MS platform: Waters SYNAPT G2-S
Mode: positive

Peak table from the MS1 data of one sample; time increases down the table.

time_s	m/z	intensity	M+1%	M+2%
623	832.9394	4.4e3	-	-
623	767.5033	3.6e3	-	-
628	704.4464	5.0e3	-	-
628	804.5304	4.9e3	-	-
628	752.2697	4.8e3	-	-
628	828.5491	4.8e3	-	-
628	801.7047	4.8e3	-	-
628	706.4390	4.5e3	-	-
628	789.3112	4.4e3	-	-
628	736.2816	4.3e3	-	-
628	839.7334	4.2e3	-	-
628	791.7587	4.0e3	-	-
628	773.0872	4.0e3	-	-
628	809.7206	3.9e3	-	-
628	761.5033	3.8e3	-	-
628	833.7289	3.7e3	-	-
632	797.0000	4.9e3	-	-
632	848.5626	4.9e3	-	-
632	811.3038	4.6e3	-	-
632	744.9735	4.5e3	-	-
632	772.6901	4.4e3	-	-
632	714.4469	4.3e3	-	-
632	793.0017	4.2e3	-	-
632	759.8874	4.1e3	-	-
632	820.9319	3.7e3	-	-
632	832.5463	3.6e3	-	-
632	843.3260	3.4e3	-	-
632	795.3094	3.3e3	-	-
632	848.1440	2.8e3	-	-
636	830.9299	5.1e3	-	-
636	770.9849	4.7e3	-	-
636	690.4391	4.7e3	-	-
636	814.7166	4.7e3	-	-
636	779.9054	4.7e3	-	-
636	808.5387	4.6e3	-	-
636	844.3333	4.6e3	-	-
636	831.7887	4.4e3	-	-
636	759.9775	4.3e3	-	-
636	798.9070	4.3e3	-	-
636	801.7140	4.3e3	-	-
636	801.5024	4.0e3	-	-
636	817.2741	3.7e3	-	-
636	725.8589	3.7e3	-	-
636	834.3146	3.5e3	-	-
636	698.4442	3.4e3	-	-
636	810.1149	3.2e3	-	-
636	780.7044	2.9e3	-	-
640	844.0356	5.0e3	-	-
640	807.5645	4.8e3	-	-
640	797.2837	4.6e3	-	-
640	766.6856	4.4e3	-	-
640	827.7848	4.4e3	-	-
640	837.5551	4.3e3	-	-
640	756.8904	4.1e3	-	-
640	796.0094	4.1e3	-	-
640	817.9297	3.9e3	-	-
640	737.9657	3.8e3	-	-
640	803.3279	3.7e3	-	-
640	842.2969	3.7e3	129	-
640	776.0901	3.6e3	-	-
640	688.4335	3.6e3	-	-
640	749.0776	3.3e3	-	-
644	783.9027	5.1e3	-	-
644	833.0278	4.8e3	-	-
644	795.7063	4.7e3	-	-
644	737.2697	4.6e3	-	-
644	783.1059	4.3e3	-	-
644	810.5305	4.3e3	-	-
644	804.3168	4.1e3	-	-
644	744.8869	3.6e3	-	-
644	845.9354	3.3e3	-	-
644	749.6670	3.1e3	-	-
649	807.5031	5.1e3	-	-
649	774.3107	4.5e3	-	-
649	826.9326	4.5e3	-	-
649	664.4215	4.0e3	-	-
649	736.9761	3.7e3	-	-
649	820.7828	3.5e3	-	-
649	800.1209	3.4e3	-	-
652	815.5357	4.8e3	-	-
652	811.0121	4.1e3	-	-
657	826.5112	5.0e3	-	-
657	766.2885	4.8e3	-	-
657	701.4468	4.2e3	-	-
657	829.7487	4.0e3	-	-
657	715.4492	3.7e3	-	-
657	762.4754	3.3e3	-	-
657	719.9564	3.3e3	-	-
661	786.9036	5.0e3	-	-
661	710.4522	4.9e3	-	-
661	761.8796	4.6e3	-	-
661	757.8888	4.5e3	-	-
661	823.5447	4.4e3	-	-
661	727.2746	4.3e3	-	-
661	824.9277	3.9e3	-	-
661	682.4301	3.9e3	-	-
661	819.1232	3.8e3	-	-
661	846.0458	3.8e3	-	-
661	798.7724	3.7e3	-	-
661	752.8677	3.7e3	-	-
661	751.8766	3.7e3	-	-
661	828.7209	3.6e3	-	-
661	756.6995	3.5e3	-	-
661	823.9348	3.2e3	-	-
666	830.5233	4.9e3	-	-
666	739.8769	4.9e3	-	-
666	714.8481	4.7e3	-	-
666	781.0968	4.7e3	-	-
666	816.1233	4.6e3	-	-
666	798.3139	4.5e3	-	-
666	782.0901	4.5e3	-	-
666	741.2604	4.4e3	-	-
666	740.0754	4.3e3	-	-
666	828.9191	4.3e3	-	-
666	788.7174	4.3e3	-	-
666	694.4376	4.2e3	-	-
666	769.2905	4.2e3	-	-
666	764.8755	4.2e3	-	-
666	743.0762	4.1e3	-	-
666	778.8936	4.1e3	-	-
666	710.8569	4.0e3	-	-
666	810.7126	4.0e3	-	-
666	847.0438	3.9e3	-	-
666	790.8974	3.9e3	-	-
666	770.0866	3.8e3	-	-
666	782.5113	3.8e3	-	-
666	806.9200	3.8e3	-	-
666	718.4457	3.7e3	-	-
666	768.1005	3.7e3	-	-
666	751.0865	3.7e3	-	-
666	835.3433	3.7e3	-	-
666	768.8941	3.6e3	-	-
666	755.9832	3.6e3	-	-
666	840.0356	3.5e3	-	-
666	794.7151	3.5e3	-	-
666	788.3066	3.5e3	-	-
666	777.3085	3.5e3	-	-
666	769.0952	3.4e3	-	-
666	818.9215	3.2e3	-	-
666	793.1004	3.1e3	-	-
666	773.0852	3.0e3	-	-
669	732.4572	5.0e3	-	-
669	727.4656	4.8e3	-	-
669	802.6989	4.7e3	-	-
669	764.6749	4.5e3	-	-
669	766.9870	4.3e3	-	-
669	789.9053	4.3e3	-	-
669	793.5314	3.9e3	-	-
669	702.4386	3.9e3	-	-
669	729.4524	3.4e3	-	-
669	665.4116	3.4e3	-	-
669	840.7227	3.4e3	-	-
669	749.5021	3.3e3	-	-
669	778.2996	3.1e3	-	-
673	777.9962	4.1e3	-	-
673	823.5199	3.4e3	-	-
673	761.2844	3.4e3	-	-
673	754.6776	3.3e3	-	-
678	763.6826	5.0e3	-	-
678	712.4645	5.0e3	-	-
678	700.4543	4.7e3	-	-
678	746.4760	4.5e3	-	-
678	723.4650	4.2e3	-	-
678	751.6814	4.1e3	-	-
678	676.4293	4.1e3	-	-
678	751.2878	4.0e3	-	-
678	721.2776	3.9e3	-	-
678	803.5301	3.7e3	-	-
678	759.3056	3.7e3	-	-
678	780.8994	3.7e3	-	-
678	797.2939	3.7e3	-	-
678	707.4568	3.6e3	-	-
678	831.5174	3.5e3	-	-
678	836.3352	3.4e3	-	-
678	793.2965	3.3e3	-	-
678	821.9229	2.8e3	-	-
681	680.4417	5.0e3	-	-
681	713.4586	5.0e3	-	-
681	750.4944	4.2e3	-	-
681	758.6687	4.1e3	-	-
681	692.4500	3.9e3	-	-
681	810.1194	3.9e3	-	-
681	782.5228	3.9e3	-	-
681	802.4979	3.8e3	-	-
681	789.7053	3.7e3	-	-
681	780.7062	3.5e3	-	-
681	781.0021	3.3e3	-	-
681	806.1254	3.2e3	-	-
681	774.9883	2.9e3	-	-
681	812.3264	2.9e3	-	-
681	807.0094	2.8e3	-	-
681	753.8873	2.3e3	-	-
686	742.6774	4.8e3	-	-
686	730.4737	4.7e3	-	-
686	763.0925	4.5e3	-	-
686	820.5398	4.5e3	-	-
686	772.0961	4.5e3	-	-
686	761.4932	4.3e3	-	-
686	746.0728	4.2e3	-	-
686	746.2729	4.2e3	-	-
686	742.8755	4.0e3	-	-
686	738.4886	3.7e3	-	-
686	801.1149	3.7e3	-	-
686	720.4481	3.6e3	-	-
686	783.9000	3.3e3	-	-
686	818.0189	3.1e3	-	-
686	792.3069	3.1e3	-	-
686	782.9129	2.9e3	-	-
686	703.4607	2.9e3	-	-
686	826.3074	2.8e3	-	-
686	810.9068	2.8e3	-	-
686	675.4343	2.7e3	-	-
690	724.4587	5.1e3	-	-
690	727.4731	4.7e3	-	-
690	768.4869	4.4e3	-	-
690	691.4324	4.1e3	-	-
690	762.3016	3.8e3	-	-
690	771.6979	3.3e3	-	-
690	833.0218	3.3e3	-	-
690	799.4970	3.1e3	-	-
690	809.9208	3.1e3	-	-
690	725.0689	3.1e3	-	-
690	801.3276	3.0e3	-	-
690	744.8870	3.0e3	-	-
690	737.2652	3.0e3	-	-
690	730.2828	2.9e3	-	-
690	817.7287	2.4e3	-	-
695	781.5104	5.0e3	-	-
695	748.4849	4.8e3	-	-
695	791.5221	4.7e3	-	-
695	820.5125	4.3e3	-	-
695	753.4975	3.6e3	-	-
695	790.5083	3.6e3	-	-
695	737.9624	3.6e3	-	-
695	754.2856	3.2e3	-	-
695	779.5133	3.1e3	-	-
695	719.6622	2.9e3	-	-
695	840.5573	2.6e3	-	-
702	804.5286	4.6e3	51	-
702	774.5045	4.0e3	-	-
702	825.1267	2.2e3	-	-
710	717.4572	4.8e3	-	-
710	755.4733	4.2e3	60	-
710	788.4992	3.9e3	-	-
710	754.4712	3.6e3	-	-
710	741.4598	3.2e3	-	-
710	763.4757	2.9e3	-	-
710	813.5339	2.7e3	-	-
710	749.8694	2.6e3	-	-
710	706.4421	2.1e3	-	-
710	816.1173	2.0e3	-	-
715	736.4694	4.5e3	-	-
715	783.5131	3.5e3	-	-
715	791.3167	3.4e3	-	-
715	827.5155	3.3e3	-	-
715	731.4791	3.2e3	-	-
715	758.2904	3.0e3	-	-
715	811.9309	2.9e3	-	-
715	761.4750	2.7e3	-	-
715	781.2951	2.6e3	-	-
715	782.2788	2.5e3	-	-
715	735.8879	2.5e3	-	-
715	777.3136	2.4e3	-	-
715	700.9480	2.2e3	-	-
715	740.8656	2.2e3	-	-
715	698.6492	1.9e3	-	-
719	744.4866	4.0e3	54	68
719	793.5176	3.8e3	-	-
719	697.4492	3.8e3	-	-
719	711.4428	3.4e3	64	-
719	740.6619	3.2e3	-	-
719	808.5312	3.1e3	-	-
719	814.5164	3.0e3	-	-
719	709.4665	3.0e3	-	-
719	837.5210	2.8e3	-	-
719	757.2941	2.6e3	-	-
719	772.5794	2.6e3	-	-
719	773.9918	2.5e3	-	-
719	775.6817	2.4e3	-	-
719	678.4384	2.3e3	-	-
719	833.3414	2.3e3	-	-
719	817.1242	2.2e3	-	-
719	764.9001	2.2e3	-	-
719	810.3060	2.1e3	-	-
719	729.9672	2.1e3	-	-
723	732.4661	4.6e3	-	-
723	720.4604	4.3e3	66	-
723	693.4379	4.0e3	-	-
723	825.5302	3.8e3	-	-
723	757.4791	3.8e3	-	-
723	747.2969	3.6e3	-	-
723	718.4704	3.6e3	-	-
723	760.2840	3.5e3	-	-
723	833.5197	3.4e3	-	-
723	822.5299	3.3e3	-	-
723	702.4498	3.1e3	-	-
723	838.5505	3.0e3	-	-
723	706.4647	3.0e3	-	-
723	765.8947	2.9e3	-	-
723	740.4821	2.8e3	-	-
723	708.4619	2.8e3	-	-
723	769.6954	2.8e3	-	-
723	676.4272	2.6e3	-	-
723	684.4336	2.6e3	-	-
723	777.0005	2.6e3	-	-
723	719.2626	2.4e3	-	-
723	807.9133	2.4e3	-	-
723	721.2748	2.2e3	-	-
723	731.2682	2.2e3	-	-
723	769.0919	2.1e3	-	-
723	791.4969	2.0e3	-	-
723	718.4557	2.0e3	-	-
723	807.1196	1.9e3	-	-
723	832.3440	1.8e3	-	-
727	715.4514	3.9e3	-	-
727	811.5165	3.7e3	-	-
727	834.5907	3.3e3	-	-
727	743.4678	3.1e3	-	-
727	753.4883	2.6e3	-	-
727	785.5230	2.5e3	-	-
727	738.4768	2.5e3	-	-
727	818.5322	2.3e3	-	-
727	767.0856	2.3e3	-	-
727	798.3208	2.2e3	-	-
727	785.7109	2.1e3	-	-
727	762.9908	2.1e3	-	-
727	811.5449	1.8e3	-	-
727	723.2601	1.7e3	-	-
731	807.5139	4.0e3	-	-
731	752.6711	3.4e3	-	-
731	824.5418	3.3e3	-	-
731	764.3116	2.9e3	-	-
731	794.3216	2.9e3	-	-
731	738.2892	2.5e3	-	-
731	836.3382	2.2e3	-	-
731	767.1521	1.9e3	-	-
735	739.4806	4.8e3	-	-
735	840.5227	3.6e3	-	-
735	776.5017	3.5e3	-	-
735	701.4536	3.1e3	-	-
735	714.4468	2.8e3	-	-
735	780.6990	2.7e3	-	-
735	791.0017	2.7e3	-	-
735	735.4755	2.7e3	-	-
735	816.5290	2.6e3	-	-
735	745.4707	2.6e3	-	-
735	771.8939	1.6e3	-	-
739	738.4601	3.3e3	-	-
739	819.5210	2.9e3	-	-
739	710.4602	2.9e3	-	-
752	848.5611	2.2e3	53	-
752	760.9844	1.5e3	-	-
756	802.5375	4.8e3	-	-
756	800.5384	4.2e3	-	-
756	818.5003	3.8e3	-	-
756	788.5157	3.7e3	-	-
756	779.4956	3.4e3	-	-
756	766.4997	3.0e3	-	-
756	793.4979	2.6e3	-	-
756	733.4771	2.4e3	-	-
756	791.5054	2.3e3	-	-
756	758.9049	2.2e3	-	-
756	755.4662	2.0e3	-	-
756	813.6099	2.0e3	-	-
756	729.4833	2.0e3	-	-
756	781.5054	1.9e3	-	-
756	796.3236	1.8e3	-	-
756	843.5508	1.6e3	-	-
756	762.1483	1.4e3	-	-
759	745.4786	4.4e3	-	-
759	772.5242	2.5e3	-	-
759	739.4685	2.2e3	-	-
759	789.6188	1.9e3	-	-
759	743.9801	1.9e3	-	-
759	805.5270	1.8e3	-	-
759	836.5458	1.4e3	-	-
759	737.2990	1.4e3	-	-
759	838.7920	1.4e3	-	-
764	803.5344	4.2e3	-	-
764	794.5131	2.7e3	71	-
764	776.4909	1.9e3	-	-
764	840.5407	1.9e3	-	-
764	764.4905	1.8e3	-	-
764	782.7116	1.3e3	-	-
764	803.5004	1.2e3	-	-
768	831.5644	2.7e3	-	-
768	771.4900	2.2e3	-	-
773	818.5527	2.7e3	80	-
773	701.4472	1.8e3	-	-
776	806.0515	1.9e3	-	-
776	829.0430	1.9e3	-	-
776	718.9598	1.7e3	-	-
781	765.5025	2.4e3	-	-
781	822.5177	2.1e3	-	-
781	763.5887	1.8e3	-	-
781	742.4832	1.5e3	-	-
781	774.8948	1.4e3	-	-
785	724.4650	2.5e3	-	-
785	788.5017	1.9e3	-	-
785	790.9201	1.3e3	-	-
